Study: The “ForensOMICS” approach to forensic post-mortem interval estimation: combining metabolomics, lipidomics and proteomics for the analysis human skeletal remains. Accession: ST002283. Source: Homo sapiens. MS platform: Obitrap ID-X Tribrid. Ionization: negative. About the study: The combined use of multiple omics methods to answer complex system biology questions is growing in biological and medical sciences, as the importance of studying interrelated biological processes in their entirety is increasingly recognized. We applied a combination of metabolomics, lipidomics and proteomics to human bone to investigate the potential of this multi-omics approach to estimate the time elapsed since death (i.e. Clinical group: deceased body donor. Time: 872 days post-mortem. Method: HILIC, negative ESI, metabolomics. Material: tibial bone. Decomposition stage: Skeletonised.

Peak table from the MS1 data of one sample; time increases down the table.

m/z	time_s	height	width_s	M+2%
1116.257	455	2.3e5	5	-
587.502	455	2.1e5	15	-
570.508	455	7.3e4	7	-
1167.254	455	6.6e4	5	82
697.575	455	5.1e4	9	-
572.850	455	4.9e4	17	-
722.406	455	4.2e4	31	-
1117.258	456	2.6e5	5	61
598.495	456	9.5e4	6	-
543.440	456	4.5e4	8	-
442.892	456	5.9e4	19	-
853.641	457	1.7e5	8	18
716.521	457	1.1e5	7	22
644.849	457	6.6e4	18	-
588.505	458	9.6e4	15	-
625.515	458	5.1e4	9	-
412.121	459	5.2e4	29	-
936.659	459	1.1e5	5	-
560.347	459	9.2e4	30	-
590.489	459	7.8e4	5	29
725.605	459	6.9e4	8	-
698.583	460	1.3e5	4	40
368.888	460	5.6e4	19	-
424.909	460	5.5e4	22	-
708.612	461	1.9e5	6	16
520.908	461	1.2e5	20	-
742.536	461	6.1e4	6	-
621.471	461	5.2e4	8	-
566.513	461	8.7e4	5	-
372.900	461	8.7e4	20	-
580.493	461	8.7e4	5	-
430.926	461	8.2e4	18	-
374.905	461	6.0e4	21	-
492.897	461	4.9e4	20	-
694.491	462	1.8e5	8	-
582.878	462	1.3e5	20	-
440.887	462	8.9e4	20	-
576.861	462	8.0e4	19	-
588.895	462	7.6e4	18	-
498.914	462	5.0e4	19	-
514.891	462	2.1e5	18	-
650.865	462	8.7e4	17	-
566.902	462	6.3e4	9	-
560.884	462	6.1e4	18	-
783.574	462	5.9e4	27	-
628.871	462	4.9e4	9	-
712.836	462	4.9e4	18	-
609.553	462	4.8e4	2	-
734.521	462	4.5e4	7	-
673.391	462	4.1e4	34	-
786.839	462	4.0e4	5	-
446.904	463	2.5e5	20	-
648.486	463	2.2e5	7	-
634.471	463	1.9e5	5	-
748.574	463	1.8e5	7	-
626.534	463	1.8e5	5	-
595.485	463	1.7e5	8	-
712.466	463	1.7e5	6	-
830.686	463	1.3e5	5	-
690.532	463	1.1e5	5	-
792.427	463	4.9e4	4	-
1098.996	463	4.2e4	7	-
578.552	463	2.6e5	4	-
616.428	463	2.2e5	8	87
640.466	463	1.3e5	5	37
700.492	463	1.2e5	5	-
628.549	463	5.6e4	6	-
678.520	463	5.1e4	9	-
586.503	464	2.3e5	3	-
718.483	464	1.7e5	6	-
579.544	464	1.1e5	4	-
583.467	464	1.1e5	5	-
708.453	464	6.3e4	5	-
568.628	464	5.2e4	7	-
772.592	465	1.7e5	6	-
619.430	465	9.0e4	8	-
848.703	465	4.6e4	7	-
578.868	466	4.3e4	3	-
845.597	466	2.2e5	5	-
718.853	466	5.2e4	16	-
656.883	466	4.8e4	8	-
436.875	466	4.6e4	20	-
913.586	467	9.4e4	4	-
560.479	467	5.1e4	5	-
356.922	467	4.0e4	23	-
649.587	467	1.7e5	4	-
570.509	467	1.6e5	5	-
1136.005	467	1.4e5	3	49
639.558	467	5.1e4	5	-
742.536	467	4.2e4	2	-
767.580	467	4.1e4	4	-
666.576	468	4.7e4	3	-
1146.032	468	4.1e4	3	-
1074.997	468	7.9e4	3	-
647.534	469	1.8e5	4	-
689.448	469	1.4e5	9	-
702.534	469	9.7e4	5	-
562.517	469	8.6e4	5	-
644.441	469	6.6e4	5	-
642.443	469	5.9e4	6	-
720.507	469	4.5e4	4	-
873.666	469	7.1e4	6	-
674.500	469	6.5e4	6	-
813.456	469	6.0e4	9	-
735.433	469	5.0e4	8	-
774.590	469	5.0e4	6	-
784.620	469	4.8e4	4	-
605.474	470	2.2e5	6	-
691.447	470	6.1e4	9	-
683.455	470	5.2e4	7	-
920.708	470	4.6e4	18	-
984.848	471	1.2e5	6	-
660.491	471	7.0e4	6	-
633.341	471	6.6e4	12	-
791.608	471	6.2e4	10	-
568.315	471	5.7e4	6	-
941.799	471	5.6e4	6	-
674.465	471	4.8e4	8	-
411.268	471	4.8e4	7	-
370.243	471	4.0e4	9	-
667.445	471	1.4e5	7	-
937.822	471	7.5e4	7	-
651.468	471	6.3e4	7	-
1196.990	471	5.6e4	3	-
463.325	471	5.4e4	9	-
700.410	471	4.3e4	9	-
559.306	471	4.3e4	7	-
621.460	472	2.7e5	7	-
1123.978	472	2.7e5	5	37
862.638	472	2.5e5	6	31
626.497	472	2.1e5	4	-
573.462	472	1.3e5	5	-
711.433	472	1.2e5	7	42
1075.984	472	1.0e5	5	31
820.592	472	9.1e4	7	-
1191.964	472	9.0e4	5	30
661.477	472	7.7e4	6	-
775.642	472	7.2e4	10	-
822.658	472	6.2e4	5	-
779.419	472	5.5e4	9	-
652.471	472	5.1e4	6	-
923.769	472	4.8e4	7	-
647.464	472	4.7e4	6	-
1195.987	472	4.4e4	6	-
837.617	472	4.2e4	15	-
823.416	472	4.2e4	9	-
722.534	472	4.2e4	6	-
677.482	472	3.3e5	7	34
748.553	472	3.0e5	6	22
869.759	472	1.8e5	6	24
983.845	472	1.4e5	6	-
607.456	472	1.3e5	4	-
745.469	472	1.2e5	9	-
673.461	472	1.2e5	7	-
663.428	472	1.1e5	6	-
559.744	472	1.0e5	3	-
659.490	472	8.4e4	7	-
1180.091	472	7.9e4	2	-
596.524	472	7.2e4	5	-
1176.902	472	7.0e4	4	-
676.392	472	6.9e4	9	-
847.652	472	6.4e4	7	-
1185.952	472	6.2e4	6	55
823.662	472	6.2e4	5	-
662.480	472	5.5e4	5	-
701.537	472	5.3e4	7	-
675.601	473	2.6e5	5	19
789.610	473	2.4e5	5	-
665.573	473	8.0e4	4	27
692.591	473	6.7e4	5	-
668.449	473	5.7e4	7	-
938.824	473	4.9e4	6	-
545.456	473	1.9e5	5	-
821.594	473	4.9e4	7	-
762.451	474	1.9e5	9	-
767.464	474	1.5e5	10	-
775.563	474	1.4e5	4	-
574.473	474	7.9e4	5	-
690.451	474	6.2e4	9	-
634.539	474	4.7e4	10	-
651.558	475	2.1e5	5	34
678.576	475	1.7e5	5	-
623.451	475	2.4e5	6	-
604.456	475	2.2e5	6	-
829.434	475	2.0e5	10	17
356.279	475	1.5e5	6	-
835.450	475	8.0e4	11	-
903.438	475	5.6e4	12	-
897.421	476	7.4e4	8	-
841.640	476	1.2e5	5	18
531.440	476	5.6e4	5	-
965.408	476	5.1e4	10	-
759.575	477	5.0e4	13	-
1124.727	478	5.6e4	4	-
815.625	479	7.0e4	6	-
471.382	481	5.5e4	5	-
607.456	481	2.5e5	5	-
586.495	481	1.6e5	5	-
623.535	481	1.6e5	5	8
1103.028	481	1.2e5	4	29
597.427	481	8.5e4	5	-
650.501	481	5.6e4	5	-
597.501	481	4.0e4	5	-
750.590	481	4.0e4	5	-
1114.020	482	7.1e4	4	59
678.532	482	6.9e4	5	-
618.444	482	6.5e4	5	89
696.506	482	5.0e4	5	-
581.524	483	1.1e5	4	-
538.517	483	5.1e4	5	-
827.674	483	3.3e5	8	-
384.933	483	1.7e5	62	-
775.643	483	6.1e4	9	-
705.438	484	1.7e5	5	17
895.659	484	5.6e4	8	-
552.499	484	4.9e4	6	-
591.461	484	3.2e5	5	9
608.453	484	2.1e5	6	9
747.427	485	4.8e4	19	-
572.850	485	6.3e4	37	-
483.326	486	1.6e5	59	-
720.408	486	1.2e5	56	-
631.345	486	6.2e4	34	-
722.406	486	6.2e4	56	-
441.279	486	4.8e4	16	-
482.331	487	1.3e5	58	-
442.892	487	7.1e4	17	-
1164.258	487	2.3e5	5	87
1190.276	487	1.5e5	5	-
514.891	488	2.0e5	59	-
1163.257	488	1.8e5	5	-
430.926	488	7.2e4	22	-
943.717	489	7.4e4	7	-
510.879	489	5.9e4	22	-
630.444	489	4.4e4	5	-
632.443	489	4.2e4	5	-
635.531	490	8.6e4	5	-
664.511	490	1.8e5	5	-
705.601	490	5.7e4	4	-
798.424	490	5.1e4	44	-
396.889	490	5.1e4	12	-
706.599	490	5.0e4	9	-
684.338	490	4.6e4	17	-
709.361	490	4.5e4	19	-
921.676	490	4.3e4	7	-
559.345	491	2.4e5	59	13
551.502	491	1.2e5	6	-
863.695	491	4.7e4	7	-
922.680	491	4.3e4	4	-
797.398	491	4.2e4	18	-
446.904	491	2.5e5	60	-
589.518	491	1.8e5	7	-
801.658	491	1.7e5	27	-
452.921	491	1.6e5	23	-
445.258	491	9.4e4	47	-
650.866	491	7.6e4	17	-
1030.661	491	7.6e4	4	-
626.534	491	6.6e4	5	-
721.410	491	6.1e4	56	-
856.706	491	5.9e4	17	-
877.550	491	5.8e4	13	-
860.739	491	5.3e4	9	-
952.646	491	4.6e4	5	-
886.460	491	4.3e4	17	-
698.501	492	3.0e5	5	15
652.511	492	2.0e5	4	-
844.413	492	5.8e4	15	-
623.536	493	8.2e4	6	-
520.908	493	1.1e5	23	-
466.301	493	5.6e4	32	-
605.334	493	5.1e4	19	-
1004.677	493	4.2e4	5	-
563.339	494	2.5e5	5	17
599.317	494	1.0e5	5	46
508.348	494	2.2e5	70	-
609.344	494	1.3e5	5	15
1082.693	494	9.3e4	5	-
612.511	494	6.3e4	6	-
757.558	495	6.3e4	8	-
832.651	495	4.6e4	5	-
1006.696	495	4.3e4	6	-
639.530	495	4.1e4	6	-
622.539	495	1.1e5	6	-
726.385	495	6.6e4	53	-
411.268	495	4.7e4	16	-
674.394	495	4.6e4	9	-
737.591	495	4.4e4	4	-
988.690	496	2.0e5	6	20
724.517	497	6.7e4	5	-
1056.676	497	5.8e4	5	-
530.368	497	1.5e5	79	-
627.530	497	1.3e5	5	-
933.582	497	9.4e4	6	21
1001.570	497	7.1e4	5	37
929.572	497	4.7e4	5	-
600.511	498	2.7e5	6	-
939.600	498	2.1e5	5	23
793.597	498	1.4e5	5	-
1007.587	498	1.0e5	5	-
861.583	498	7.2e4	5	41
1075.575	498	5.3e4	5	-
1069.557	498	4.9e4	5	-
889.710	498	8.3e4	7	-
416.282	498	7.8e4	26	-
743.600	498	7.2e4	5	-
519.389	498	6.5e4	82	-
455.248	498	5.4e4	54	-
577.518	500	1.1e5	7	-
991.631	501	2.4e5	6	21
845.629	501	1.4e5	6	-
985.612	501	1.1e5	5	24
1059.618	501	1.0e5	6	-
421.297	501	6.6e4	13	-
981.600	501	5.4e4	7	34
725.605	501	5.0e4	10	-
1121.588	501	4.5e4	5	-
731.439	501	3.2e5	70	-
641.374	501	2.7e5	71	-
544.311	501	9.1e4	36	-
913.611	501	9.1e4	7	-
795.633	501	8.5e4	6	-
694.633	501	7.2e4	5	-
1053.599	501	7.1e4	6	30
969.636	501	4.4e4	6	-
1127.605	501	4.3e4	7	-
421.279	501	4.0e4	67	-
847.651	502	1.2e5	5	19
959.598	502	9.1e4	5	-
1027.586	502	6.2e4	6	-
769.615	502	5.9e4	6	37
887.599	502	5.2e4	6	50
723.591	502	4.8e4	7	-
965.615	503	1.6e5	6	22
819.612	503	8.0e4	6	39
1033.602	503	7.8e4	6	-
666.558	505	4.6e4	5	-
536.197	505	4.2e4	28	-
598.539	506	3.1e5	5	-
588.511	506	1.7e5	5	-
759.575	506	9.5e4	7	-
615.530	506	7.5e4	5	-
964.691	506	6.6e4	5	-
588.895	506	6.5e4	17	-
590.509	506	5.8e4	4	-
693.576	506	4.7e4	5	-
658.485	506	4.2e4	4	-
712.516	506	4.0e4	5	-
568.529	507	4.6e4	5	-
757.558	508	6.3e4	6	-
509.350	509	7.9e4	64	-
578.866	509	4.4e4	19	-
582.878	509	1.3e5	36	-
504.863	509	7.1e4	36	-
712.836	509	5.2e4	31	-
733.552	510	2.6e5	12	39
1034.732	510	1.7e5	5	19
760.573	510	8.9e4	16	-
1002.706	511	1.2e5	5	22
584.516	511	8.0e4	5	43
857.557	511	5.2e4	14	-
594.545	511	2.3e5	5	-
832.658	511	6.9e4	6	-
374.905	511	6.5e4	32	-
767.579	511	5.3e4	23	-
800.623	512	2.2e5	6	15
1008.716	512	7.3e4	5	-
790.595	512	4.8e4	5	-
708.524	512	4.2e4	8	-
878.745	512	4.1e4	13	-
718.853	512	4.5e4	16	-
674.462	513	1.7e5	4	16
646.459	513	1.2e5	5	-
741.565	513	6.8e4	12	-
649.550	513	3.1e5	5	10
1166.051	513	1.9e5	4	62
704.547	513	1.5e5	4	-
644.460	513	1.1e5	6	-
564.532	513	9.4e4	5	-
676.517	513	9.3e4	5	-
776.606	513	9.0e4	3	-
623.518	513	7.8e4	5	-
976.690	513	7.7e4	6	-
1176.080	513	7.5e4	3	-
722.523	513	6.6e4	4	-
877.740	513	6.2e4	16	-
892.729	513	5.6e4	7	-
740.497	513	5.6e4	4	-
577.518	513	5.0e4	5	-
718.564	513	4.7e4	6	-
844.629	513	4.1e4	5	-
852.654	514	1.4e5	4	-
560.884	514	6.0e4	34	-
849.715	514	4.6e4	3	-
742.568	514	4.1e4	14	-
746.514	514	4.0e4	5	-
857.671	515	1.9e5	9	-
746.591	515	4.8e4	8	-
663.603	517	6.3e4	5	-
622.539	517	4.2e4	6	-
911.644	517	2.1e5	6	-
